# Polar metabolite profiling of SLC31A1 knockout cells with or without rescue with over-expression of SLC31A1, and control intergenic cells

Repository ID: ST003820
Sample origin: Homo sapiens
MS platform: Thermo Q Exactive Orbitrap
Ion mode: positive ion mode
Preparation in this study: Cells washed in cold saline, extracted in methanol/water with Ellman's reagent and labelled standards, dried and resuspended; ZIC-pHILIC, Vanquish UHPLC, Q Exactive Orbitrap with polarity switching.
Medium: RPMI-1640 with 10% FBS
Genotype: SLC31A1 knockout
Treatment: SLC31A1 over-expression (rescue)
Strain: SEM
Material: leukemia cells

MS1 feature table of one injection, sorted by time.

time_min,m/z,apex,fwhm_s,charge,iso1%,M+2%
9.20,426.048,3.2e5,10,-,-,-
9.20,517.121,2.9e5,8,-,-,-
9.20,98.071,2.4e5,11,-,-,-
9.20,209.033,2.4e5,11,-,-,-
9.20,200.164,2.3e5,35,-,-,-
9.20,128.082,2.2e5,11,-,-,-
9.20,173.136,2.1e5,40,-,-,-
9.20,117.066,1.9e5,14,-,-,-
9.20,156.113,1.8e5,8,-,-,-
9.22,229.118,1.6e6,18,1,17,-
9.22,144.138,2.8e5,18,-,-,-
9.22,104.135,2.8e5,32,-,-,-
9.22,185.092,2.7e5,13,-,-,-
9.22,171.055,2.2e5,13,-,-,-
9.22,400.244,2.0e5,11,-,-,-
9.22,370.052,1.8e5,11,-,-,-
9.25,104.103,7.7e5,11,-,-,-
9.25,316.127,7.6e5,10,-,-,-
9.25,147.086,6.6e5,21,-,-,-
9.25,105.104,5.1e5,26,-,-,-
9.25,147.065,5.0e5,11,-,-,-
9.25,152.032,3.9e5,18,-,-,-
9.25,130.039,3.8e5,11,-,-,-
9.25,147.090,3.5e5,14,-,-,-
9.25,154.061,3.0e5,27,-,-,-
9.25,195.037,2.8e5,10,-,-,-
9.25,153.066,2.7e5,30,-,-,-
9.25,286.151,2.7e5,14,-,-,-
9.25,361.051,2.6e5,14,-,-,-
9.25,399.187,2.0e5,14,-,-,-
9.25,325.127,1.9e5,11,-,-,-
9.28,235.634,1.7e6,14,2,24,-
9.28,147.124,1.1e6,14,-,-,-
9.28,130.089,9.6e5,11,-,-,-
9.28,332.562,8.1e5,14,-,-,-
9.28,130.012,5.8e5,18,-,-,-
9.28,100.112,5.3e5,54,-,-,-
9.28,191.040,5.2e5,13,-,-,-
9.28,686.098,4.5e5,14,-,-,-
9.28,130.061,4.2e5,13,-,-,-
9.28,304.161,4.0e5,18,-,-,-
9.28,154.044,2.9e5,38,-,-,-
9.28,158.117,2.5e5,27,-,-,-
9.28,85.052,2.4e5,14,-,-,-
9.28,214.180,2.3e5,18,-,-,-
9.28,194.052,2.2e5,18,-,-,-
9.28,125.082,1.9e5,37,-,-,-
9.30,147.084,2.1e6,13,-,-,-
9.30,147.028,1.3e6,13,-,-,-
9.30,130.010,1.1e6,14,-,-,-
9.30,110.027,7.4e5,13,-,-,-
9.30,151.048,7.0e5,11,-,-,-
9.30,185.032,6.8e5,13,-,-,-
9.30,470.261,6.6e5,13,-,-,-
9.30,73.790,6.2e5,16,-,-,-
9.30,542.068,5.7e5,11,-,-,-
9.30,182.084,5.0e5,27,-,-,-
9.30,112.039,4.6e5,16,-,-,-
9.30,130.063,3.7e5,13,-,-,-
9.30,225.054,3.5e5,19,-,-,-
9.30,137.034,3.4e5,8,-,-,-
9.30,85.028,3.4e5,13,-,-,-
9.30,168.077,2.7e5,18,-,-,-
9.30,177.123,2.7e5,11,-,-,-
9.30,428.037,2.2e5,11,-,-,-
9.30,128.143,1.7e5,14,-,-,-
9.33,104.111,7.5e5,26,-,-,-
9.33,73.789,4.3e5,13,-,-,-
9.33,245.233,3.9e5,35,-,-,-
9.33,768.090,3.3e5,13,-,-,-
9.33,358.164,3.2e5,11,-,-,-
9.33,104.078,2.7e5,29,-,-,-
9.33,98.096,2.2e5,30,-,-,-
9.33,166.064,2.1e5,35,-,-,-
9.33,210.072,2.1e5,10,-,-,-
9.36,130.056,2.2e6,13,-,-,-
9.36,131.047,1.5e6,16,-,-,-
9.36,130.057,1.3e6,11,-,-,-
9.36,130.090,9.4e5,13,-,-,-
9.36,272.172,8.6e5,38,-,-,-
9.36,329.193,4.6e5,13,-,-,-
9.36,82.065,2.0e5,27,-,-,-
9.38,147.030,8.7e5,18,-,-,-
9.38,147.056,4.4e5,16,-,-,-
9.38,130.033,3.8e5,16,-,-,-
9.38,128.107,3.2e5,48,-,-,-
9.38,147.095,2.8e5,13,-,-,-
9.38,246.181,2.6e5,30,-,-,-
9.38,124.041,2.2e5,30,-,-,-
9.38,188.176,2.0e5,38,-,-,-
9.41,230.186,1.4e6,22,-,-,-
9.41,164.067,9.5e5,46,-,-,-
9.41,190.118,8.4e5,16,-,-,-
9.41,251.036,4.0e5,10,-,-,-
9.41,170.165,3.7e5,46,-,-,-
9.41,104.136,2.4e5,13,-,-,-
9.44,199.071,2.4e6,13,-,-,-
9.44,167.048,1.3e6,14,-,-,-
9.44,244.165,9.8e5,34,-,-,-
9.44,249.108,8.4e5,24,-,-,-
9.44,104.103,6.9e5,13,-,-,-
9.44,389.178,5.8e5,13,-,-,-
9.44,148.004,4.8e5,18,-,-,-
9.44,143.049,3.7e5,13,-,-,-
9.44,773.077,3.7e5,6,-,-,-
9.44,164.091,3.5e5,22,-,-,-
9.44,144.077,3.1e5,11,-,-,-
9.44,219.097,2.7e5,21,-,-,-
9.44,185.960,2.2e5,10,-,-,-
9.44,123.075,2.2e5,19,-,-,-
9.44,131.162,2.1e5,22,-,-,-
9.44,233.915,1.6e5,29,-,-,-
9.44,212.128,1.6e5,10,-,-,-
9.44,139.098,1.6e5,19,-,-,-
9.46,87.044,1.3e6,5,-,-,-
9.46,523.048,8.0e5,8,-,-,-
9.46,88.039,7.4e5,13,-,-,-
9.46,157.061,7.2e5,13,-,-,-
9.46,74.024,6.0e5,10,-,-,-
9.46,398.033,5.9e5,11,-,-,-
9.46,205.118,5.4e5,13,-,-,-
9.46,420.015,5.2e5,11,-,-,-
9.46,176.103,4.9e5,13,-,-,-
9.46,243.097,3.8e5,27,-,-,-
9.46,316.982,3.3e5,11,-,-,-
9.46,108.011,3.1e5,13,-,-,-
9.46,344.066,3.0e5,11,-,-,-
9.46,215.114,2.8e5,10,-,-,-
9.46,276.155,2.6e5,11,-,-,-
9.46,387.199,2.5e5,10,-,-,-
9.46,230.044,2.4e5,10,-,-,-
9.46,508.105,2.0e5,6,-,-,-
9.46,186.017,2.0e5,8,-,-,-
9.46,277.103,1.9e5,16,-,-,-
9.46,288.119,1.9e5,13,-,-,-
9.46,139.086,1.8e5,18,-,-,-
9.46,273.018,1.7e5,10,-,-,-
9.49,473.120,2.2e6,13,1,18,-
9.49,95.060,1.1e6,22,-,-,-
9.49,112.112,1.0e6,40,-,-,-
9.49,169.986,9.9e5,18,-,-,-
9.49,134.058,4.0e5,13,-,-,-
9.49,133.055,3.7e5,8,-,-,-
9.49,133.066,3.6e5,6,-,-,-
9.49,304.114,2.5e5,14,-,-,-
9.49,357.064,2.4e5,13,-,-,-
9.49,126.055,2.3e5,19,-,-,-
9.49,255.169,1.8e5,13,-,-,-
9.49,211.038,1.6e5,10,-,-,-
9.52,233.077,5.6e5,19,-,-,-
9.52,72.044,2.5e5,13,-,-,-
9.52,198.087,2.3e5,13,-,-,-
9.52,185.092,2.1e5,16,-,-,-
9.52,241.154,2.0e5,18,-,-,-
9.52,268.104,1.6e5,14,-,-,-
9.52,247.202,1.6e5,14,-,-,-
9.54,190.071,2.3e6,11,1,7,-
9.54,263.087,1.5e6,13,-,-,-
9.54,219.134,8.6e5,13,-,-,-
9.54,227.148,8.3e5,16,-,-,-
9.54,177.025,5.0e5,11,-,-,-
9.54,196.108,2.6e5,18,-,-,-
9.54,358.072,2.5e5,14,-,-,-
9.54,136.087,1.9e5,16,-,-,-
9.54,255.059,1.9e5,8,-,-,-
9.54,156.138,1.9e5,14,-,-,-
9.54,239.102,1.7e5,10,-,-,-
9.54,177.087,1.6e5,14,-,-,-
9.54,186.149,1.5e5,11,-,-,-
9.57,122.071,2.1e6,42,-,-,-
9.57,212.053,1.2e6,11,-,-,-
9.57,144.048,7.6e5,34,-,-,-
9.57,128.071,5.9e5,14,-,-,-
9.57,172.060,5.7e5,11,-,-,-
9.57,267.107,4.3e5,30,-,-,-
9.57,144.138,2.6e5,16,-,-,-
9.57,285.069,2.3e5,8,-,-,-
9.57,279.159,2.2e5,18,-,-,-
9.57,127.087,2.1e5,19,-,-,-
9.57,217.191,1.9e5,16,-,-,-
9.57,156.102,1.8e5,19,-,-,-
9.57,142.086,1.7e5,11,-,-,-
9.57,193.134,1.6e5,11,-,-,-
9.60,90.091,2.1e6,10,1,5,-
9.60,100.076,9.2e5,14,-,-,-
9.60,200.201,4.8e5,26,-,-,-
9.60,361.172,3.6e5,14,-,-,-
9.62,101.060,1.4e6,13,-,-,-
9.62,189.087,1.3e6,14,-,-,-
9.62,203.114,3.9e5,11,-,-,-
9.62,191.066,2.7e5,13,-,-,-
9.62,201.087,2.7e5,13,-,-,-
9.62,419.189,2.6e5,13,-,-,-
9.62,134.045,2.1e5,11,-,-,-
9.62,144.065,2.1e5,14,-,-,-
9.62,104.067,1.9e5,8,-,-,-
9.62,431.385,1.9e5,16,-,-,-
9.62,240.142,1.7e5,10,-,-,-
9.62,116.063,1.7e5,10,-,-,-
9.62,133.069,1.6e5,8,-,-,-
9.65,158.165,1.3e6,50,-,-,-
9.65,227.114,1.1e6,16,-,-,-
9.65,391.194,5.1e5,11,-,-,-
9.65,162.076,4.3e5,18,-,-,-
9.65,185.056,4.0e5,14,-,-,-
9.65,267.098,3.6e5,11,-,-,-
9.65,377.050,3.4e5,11,-,-,-
9.65,202.071,3.1e5,14,-,-,-
9.65,218.113,2.7e5,11,-,-,-
9.65,176.092,2.7e5,10,-,-,-
9.65,120.044,2.7e5,10,-,-,-
9.65,214.180,2.5e5,18,-,-,-
9.65,218.186,2.3e5,18,-,-,-
9.65,202.082,2.1e5,6,-,-,-
9.65,212.164,2.1e5,22,-,-,-
9.65,217.082,2.0e5,18,-,-,-
9.65,399.032,2.0e5,8,-,-,-
9.65,189.123,1.8e5,18,-,-,-
9.65,213.122,1.8e5,10,-,-,-
9.65,124.041,1.8e5,13,-,-,-
9.68,229.082,9.3e5,8,-,-,-
9.68,89.107,7.8e5,29,-,-,-
9.68,98.071,7.8e5,14,-,-,-
9.68,333.177,7.2e5,11,-,-,-
9.68,118.065,6.5e5,19,-,-,-
9.68,199.144,6.3e5,10,-,-,-
9.68,175.071,5.3e5,13,-,-,-
9.68,142.061,4.4e5,8,-,-,-
9.68,115.075,4.4e5,19,-,-,-
9.68,250.051,4.1e5,6,-,-,-
9.68,227.102,4.1e5,22,-,-,-
9.68,157.097,3.2e5,35,-,-,-
9.70,250.093,2.4e6,11,-,-,-
9.70,81.045,1.2e6,19,-,-,-
9.70,252.108,1.1e6,8,-,-,-
9.70,234.077,1.1e6,8,-,-,-
9.70,363.187,5.9e5,10,-,-,-
9.70,202.216,3.7e5,38,-,-,-
9.70,403.194,3.4e5,10,-,-,-
9.73,257.148,7.2e5,8,-,-,-
9.73,202.155,6.8e5,22,-,-,-
9.73,425.045,6.8e5,11,-,-,-
9.73,433.204,3.4e5,6,-,-,-
9.76,399.130,1.9e6,10,-,-,-
9.76,110.057,1.2e6,16,-,-,-
9.76,154.074,1.1e6,6,-,-,-
9.76,538.134,6.9e5,8,-,-,-
9.78,161.128,2.1e6,13,-,-,-
9.78,582.210,1.5e6,11,-,-,-
9.78,198.053,1.1e6,10,-,-,-
9.78,421.111,7.1e5,8,-,-,-
9.78,71.073,5.0e5,10,-,-,-
9.81,148.054,2.4e6,10,-,-,-
9.81,86.096,2.2e6,8,-,-,-
9.81,149.057,1.6e6,14,-,-,-
9.81,187.080,1.4e6,18,-,-,-
9.84,132.121,1.6e6,33,-,-,-
9.84,183.800,9.8e5,8,-,-,-
9.84,148.012,7.8e5,16,-,-,-
9.84,366.950,5.6e5,8,-,-,-
9.86,366.024,1.6e6,21,-,-,-
9.86,149.067,9.1e5,16,-,-,-
9.86,184.346,7.9e5,18,-,-,-
9.86,136.064,6.7e5,18,-,-,-
9.86,85.028,4.6e5,8,-,-,-
9.89,148.054,2.4e6,13,-,-,-
9.89,131.034,1.1e6,13,-,-,-
9.89,537.042,9.6e5,32,-,-,-
9.89,91.736,6.1e5,14,-,-,-
9.89,143.154,6.1e5,517,-,-,-
9.92,184.052,2.5e6,14,-,-,-
9.92,184.057,2.4e6,19,-,-,-
9.92,166.026,1.3e6,19,-,-,-
9.92,516.154,8.0e5,11,-,-,-
9.92,140.011,7.8e5,25,-,-,-
9.92,288.047,7.4e5,18,-,-,-
9.97,263.049,2.2e6,14,-,-,-
9.97,284.032,5.9e5,14,-,-,-
10.02,184.009,2.3e6,14,-,-,-
10.02,159.076,2.2e6,18,-,-,-
10.02,710.119,1.5e6,8,-,-,-
10.02,602.028,7.2e5,6,-,-,-
10.02,244.166,6.4e5,6,-,-,-
10.02,171.185,5.5e5,26,-,-,-
10.02,92.046,2.9e5,8,-,-,-
10.05,543.026,5.7e5,11,-,-,-
10.05,405.198,5.0e5,8,-,-,-
10.05,691.138,5.0e5,6,-,-,-
10.08,162.076,2.0e6,11,-,-,-
10.08,98.984,1.7e6,8,-,-,-
10.08,139.055,1.3e6,11,-,-,-
10.08,144.065,1.2e6,10,-,-,-
10.08,133.105,1.1e6,45,-,-,-
10.08,88.039,7.7e5,14,-,-,-
10.08,376.027,7.4e5,11,-,-,-
10.08,760.585,7.0e5,29,1,63,-
10.08,336.140,5.2e5,8,-,-,-
10.08,355.068,5.1e5,11,-,-,-
10.08,89.107,5.1e5,40,-,-,-
10.08,359.156,3.6e5,8,-,-,-
10.08,229.199,3.4e5,279,-,-,-
10.10,306.075,2.4e6,11,-,-,-
10.10,788.616,5.1e5,30,-,-,-
10.10,414.006,2.5e5,458,-,-,-
10.10,932.097,2.0e5,8,-,-,-
10.13,173.021,1.6e6,11,-,-,-
10.13,118.065,7.1e5,70,-,-,-
10.13,118.050,3.3e5,14,-,-,-
10.13,202.155,1.8e5,6,-,-,-
10.13,82.014,1.6e5,38,-,-,-
10.16,208.082,1.3e6,32,-,-,-
10.16,216.098,1.1e6,13,-,-,-
10.16,102.128,9.2e5,577,-,-,-
10.16,120.102,8.3e5,43,-,-,-
10.16,111.055,7.3e5,27,-,-,-
10.16,448.048,6.7e5,10,-,-,-
10.16,194.118,6.5e5,428,-,-,-
10.16,115.075,4.6e5,24,-,-,-
10.16,175.071,3.9e5,14,-,-,-
10.16,786.601,3.8e5,26,1,67,-
10.16,172.060,3.1e5,38,-,-,-
10.16,128.082,2.9e5,26,-,-,-
10.16,352.321,2.6e5,136,-,-,-
10.16,173.128,2.1e5,51,-,-,-
10.16,225.087,2.1e5,13,-,-,-
10.16,140.126,1.8e5,427,-,-,-
10.16,181.061,1.5e5,91,-,-,-
10.18,190.071,2.2e6,24,-,-,-
10.18,321.054,1.3e6,14,1,22,-
10.18,277.151,1.2e6,13,-,-,-
10.18,271.104,1.0e6,14,-,-,-
10.18,450.019,9.5e5,14,-,-,-
10.18,491.033,8.7e5,13,1,29,-
10.18,280.103,3.7e5,22,-,-,-
10.18,200.055,2.4e5,10,-,-,-
10.18,328.125,2.2e5,11,-,-,-
10.18,293.098,2.0e5,11,-,-,-
10.18,405.107,2.0e5,8,-,-,-
10.21,489.115,2.1e6,13,1,16,-
10.21,86.060,4.6e5,123,-,-,-
10.21,304.051,3.7e5,13,-,-,-
10.21,258.662,2.8e5,21,-,-,-
10.21,287.159,2.7e5,10,-,-,-
10.21,199.071,2.1e5,26,-,-,-
10.21,348.070,1.9e5,13,-,-,-
10.21,155.045,1.5e5,50,-,-,-
10.24,117.066,4.2e5,34,-,-,-
10.24,118.079,4.1e5,42,-,-,-
10.24,112.051,3.7e5,30,-,-,-
10.24,275.135,3.5e5,13,-,-,-
10.24,281.099,1.6e5,34,-,-,-
10.26,165.088,2.4e6,43,-,-,-
10.26,757.089,6.8e5,13,1,25,-
10.26,134.117,3.6e5,22,-,-,-
10.26,577.091,3.4e5,16,-,-,-
10.26,146.092,2.8e5,27,-,-,-
10.26,431.073,2.5e5,13,-,-,-
10.26,172.072,2.1e5,14,-,-,-
10.26,325.043,1.9e5,11,-,-,-
10.26,256.093,1.6e5,26,-,-,-
10.29,422.036,9.0e5,14,-,-,-
10.29,166.065,4.6e5,19,-,-,-
10.29,625.116,4.2e5,13,-,-,-
10.29,212.043,3.7e5,13,-,-,-
10.29,132.077,3.2e5,19,-,-,-
10.29,332.156,2.9e5,10,-,-,-
10.29,166.062,2.7e5,22,-,-,-
10.29,125.107,2.6e5,253,-,-,-
10.29,273.119,2.5e5,14,-,-,-
10.29,237.196,2.1e5,456,-,-,-
10.32,205.082,2.1e6,19,1,10,-
10.32,138.055,1.7e6,18,1,9,-
10.32,405.010,9.9e5,14,-,-,-
10.32,249.108,2.5e5,24,-,-,-
10.32,269.048,2.0e5,14,-,-,-
10.32,241.082,1.7e5,30,-,-,-
10.32,348.022,1.7e5,11,-,-,-
10.32,72.044,1.6e5,29,-,-,-
10.32,365.105,1.6e5,21,-,-,-
10.34,630.071,1.6e6,14,1,26,-
10.34,270.045,6.6e5,18,-,-,-
10.34,324.059,5.3e5,14,-,-,-
10.34,166.064,4.6e5,16,-,-,-
10.34,126.055,3.9e5,26,-,-,-
10.34,615.155,3.5e5,13,-,-,-
10.34,166.077,3.4e5,16,-,-,-
10.34,217.082,2.3e5,48,-,-,-
10.34,197.055,1.7e5,18,-,-,-
10.34,616.075,1.6e5,6,-,-,-
10.34,210.035,1.6e5,13,-,-,-
10.37,114.066,6.1e5,19,-,-,-
10.37,652.054,4.7e5,16,-,-,-
10.37,167.068,3.1e5,19,-,-,-
10.37,167.045,3.0e5,13,-,-,-
10.37,204.097,2.9e5,11,-,-,-
10.37,238.092,2.9e5,34,-,-,-
10.37,207.124,2.8e5,239,-,-,-
10.37,142.123,2.4e5,469,-,-,-
10.37,139.050,2.4e5,88,-,-,-
10.37,244.048,1.7e5,14,-,-,-
